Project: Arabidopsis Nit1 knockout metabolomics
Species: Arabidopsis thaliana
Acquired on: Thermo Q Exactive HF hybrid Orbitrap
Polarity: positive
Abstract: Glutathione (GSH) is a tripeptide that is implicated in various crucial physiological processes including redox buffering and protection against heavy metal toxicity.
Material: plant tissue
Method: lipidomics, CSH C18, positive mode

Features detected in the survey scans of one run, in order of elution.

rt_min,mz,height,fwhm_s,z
8.30,768.7242,1.2e6,3,1
8.30,462.8572,6.3e5,2,2
8.30,444.3754,5.1e5,3,-
8.31,425.3783,3.4e6,4,1
8.31,177.1640,3.3e6,4,1
8.31,553.4414,3.3e6,4,1
8.31,599.5558,2.8e6,5,-
8.31,407.3678,2.7e6,6,1
8.31,231.2110,2.6e6,4,-
8.31,744.7033,2.1e6,5,1
8.31,749.6235,2.1e6,5,-
8.31,391.3363,2.0e6,4,1
8.31,399.3901,1.4e6,4,-
8.31,882.7347,1.3e6,2,1
8.31,673.5933,1.2e6,4,1
8.31,133.1013,9.9e5,4,-
8.31,134.3586,9.5e5,3,-
8.31,159.1171,9.4e5,4,-
8.31,595.4896,8.9e5,2,-
8.31,413.3208,8.8e5,2,-
8.31,543.4933,8.5e5,4,-
8.31,367.3365,8.0e5,4,-
8.31,147.1170,7.9e5,4,-
8.31,445.3824,6.8e5,2,-
8.31,134.3618,6.8e5,4,-
8.31,229.1955,6.5e5,3,-
8.31,170.6565,5.5e5,5,-
8.31,769.4878,5.5e5,4,-
8.31,503.4623,5.5e5,4,-
8.31,215.1798,5.5e5,3,-
8.31,573.5404,5.4e5,4,-
8.31,204.1831,5.3e5,2,-
8.31,134.1071,5.3e5,4,-
8.31,529.4777,5.2e5,5,-
8.31,274.2616,5.1e5,4,-
8.32,395.3678,2.9e6,5,1
8.32,191.1797,2.7e6,5,-
8.32,545.5091,2.1e6,5,-
8.32,717.6152,2.1e6,4,-
8.32,205.1954,2.1e6,5,1
8.32,163.1483,2.1e6,5,-
8.32,325.2894,1.5e6,4,-
8.32,135.1170,1.5e6,5,-
8.32,257.2267,1.4e6,5,-
8.32,382.3557,1.1e6,5,-
8.32,461.4150,1.0e6,5,-
8.32,457.3838,9.1e5,3,-
8.32,299.2738,8.6e5,5,-
8.32,243.2112,7.1e5,5,-
8.32,557.5087,6.5e5,2,-
8.32,864.6770,1.1e6,5,-
8.32,393.3522,8.6e5,5,-
8.32,571.5239,5.9e5,3,-
8.32,170.4098,5.9e5,5,-
8.33,712.6415,1.5e6,4,1
8.33,313.2894,1.4e6,5,1
8.33,750.6285,9.5e5,4,-
8.33,219.2111,9.3e5,4,-
8.34,477.4462,5.4e6,5,1
8.34,179.4152,5.0e6,5,-
8.34,217.1954,3.3e6,5,1
8.34,149.1328,3.3e6,5,1
8.34,179.4203,3.2e6,5,-
8.34,203.1798,2.8e6,5,-
8.34,259.2424,2.8e6,5,1
8.34,531.4934,2.6e6,5,1
8.34,463.4307,2.1e6,5,-
8.34,421.3834,1.4e6,5,-
8.34,271.2424,1.4e6,4,-
8.34,464.4342,1.3e6,3,-
8.34,489.4463,1.3e6,4,-
8.34,711.4363,9.7e5,2,-
8.34,740.7049,9.3e5,3,-
8.34,175.1484,7.3e5,5,-
8.34,315.3053,6.2e5,5,-
8.34,341.3208,5.0e6,5,1
8.34,409.3836,4.7e6,5,1
8.34,381.3521,3.7e6,5,-
8.34,327.3051,3.3e6,5,1
8.34,189.1641,2.9e6,5,1
8.34,863.6739,2.4e6,4,-
8.34,273.2581,2.3e6,5,-
8.34,285.2580,2.0e6,5,-
8.34,743.6826,2.0e6,5,-
8.34,245.2268,1.9e6,5,1
8.34,449.4147,1.5e6,4,1
8.34,600.5594,1.3e6,4,-
8.34,475.4308,1.3e6,4,1
8.34,339.3052,1.2e6,4,-
8.34,137.1327,1.2e6,4,-
8.34,355.3365,1.1e6,5,-
8.34,491.4619,1.0e6,5,-
8.34,161.1327,1.0e6,4,-
8.34,423.3991,1.0e6,4,1
8.34,546.5128,1.0e6,5,-
8.34,170.4054,9.2e5,5,-
8.34,717.0120,8.2e5,2,1
8.34,517.4776,7.3e5,3,-
8.34,180.4033,7.2e5,3,-
8.34,716.3069,6.7e5,3,-
8.34,192.1831,6.5e5,4,-
8.34,145.1014,6.4e5,2,-
8.34,462.4183,6.0e5,3,-
8.35,737.6007,2.7e6,5,-
8.35,353.3209,1.5e6,4,1
8.35,701.6713,1.0e6,5,-
8.35,287.2738,8.5e5,4,-
8.35,261.2583,6.6e5,4,-
8.36,676.6041,3.4e6,6,1
8.36,350.2547,8.5e5,27,-
8.36,652.5672,7.5e5,2,-
8.37,738.6051,1.5e6,5,1
8.37,779.5857,7.6e5,3,-
8.37,681.5649,7.2e5,2,-
8.37,247.1669,5.6e5,5,-
8.38,698.5887,2.2e6,4,1
8.38,812.6563,2.1e6,4,1
8.38,803.7113,1.2e6,3,-
8.38,817.6125,7.4e5,3,1
8.38,784.5499,7.1e5,3,-
8.38,767.6540,6.1e5,5,-
8.38,884.7344,5.9e5,2,-
8.38,689.5877,5.2e5,1,-
8.40,981.3260,2.5e6,3,-
8.41,233.1125,6.6e5,29,-
8.41,225.0430,5.4e5,3,-
8.41,245.0654,3.6e6,3,-
8.41,245.3154,3.5e6,3,-
8.41,245.5651,3.3e6,3,2
8.41,1008.2939,2.7e6,5,1
8.41,1007.2902,2.4e6,5,-
8.41,245.0736,2.2e6,3,-
8.41,245.3236,2.1e6,4,-
8.41,245.5731,2.0e6,3,2
8.41,245.8148,1.8e6,3,2
8.41,1050.3584,1.4e6,3,1
8.41,965.2559,1.3e6,3,-
8.41,245.8230,1.1e6,3,-
8.42,150.0269,2.9e6,22,-
8.42,1031.2907,2.9e6,3,1
8.42,966.2552,1.3e6,3,1
8.43,1024.8035,7.5e5,3,1
8.43,741.6164,6.3e5,2,-
8.43,1029.7588,6.2e5,3,-
8.43,679.6184,5.9e5,4,-
8.44,697.6297,1.1e6,4,1
8.44,719.6118,1.1e6,3,1
8.44,304.2101,6.6e5,2,-
8.44,742.6879,5.4e5,2,1
8.45,658.6145,9.7e5,4,-
8.48,638.5882,6.5e5,4,1
8.48,846.7201,5.4e5,3,1
8.48,851.6750,5.0e5,4,1
8.48,696.6879,2.4e6,3,1
8.48,660.6303,1.0e6,4,1
8.48,216.1545,9.2e5,3,-
8.48,951.7384,8.9e5,3,1
8.48,746.6825,7.5e5,3,1
8.48,902.5889,7.2e5,3,1
8.48,708.6880,7.2e5,4,1
8.48,216.1612,5.9e5,3,2
8.48,216.4053,5.7e5,3,-
8.48,409.3835,5.6e5,3,1
8.51,214.1022,1.4e6,17,-
8.51,159.0306,8.8e5,25,-
8.52,141.0006,4.2e6,7,-
8.52,214.0743,6.9e5,21,-
8.53,817.6121,4.7e6,4,1
8.53,795.6302,4.1e6,5,1
8.53,895.6801,2.4e6,3,1
8.54,840.6884,1.1e6,5,1
8.54,800.7294,7.8e5,4,1
8.54,197.0811,6.1e5,4,-
8.56,666.5833,3.2e6,4,1
8.56,240.2689,3.2e6,4,1
8.56,836.7298,7.3e5,3,1
8.57,718.6876,2.2e6,4,1
8.57,599.5046,1.5e6,3,1
8.57,597.4890,1.2e6,4,1
8.58,216.0950,1.0e6,32,-
8.59,522.5622,5.9e5,3,1
8.60,766.6513,2.6e6,7,1
8.61,141.0006,3.4e6,3,-
8.62,710.6463,1.1e6,4,1
8.62,715.6019,1.1e6,5,1
8.62,436.3426,6.7e5,10,1
8.63,397.3837,1.9e6,7,1
8.63,413.2669,1.7e6,17,-
8.63,941.6532,1.3e6,5,1
8.63,395.3678,9.3e5,8,1
8.64,324.2174,2.5e6,23,1
8.64,851.6745,8.1e5,4,1
8.64,712.6611,7.5e5,4,1
8.64,163.1331,1.9e6,53,-
8.64,214.0995,1.3e6,9,-
8.66,214.0804,1.9e6,14,-
8.67,675.5900,1.7e6,4,1
8.67,846.7199,7.4e5,6,1
8.68,670.6359,1.5e6,4,1
8.68,1040.2840,1.2e6,3,1
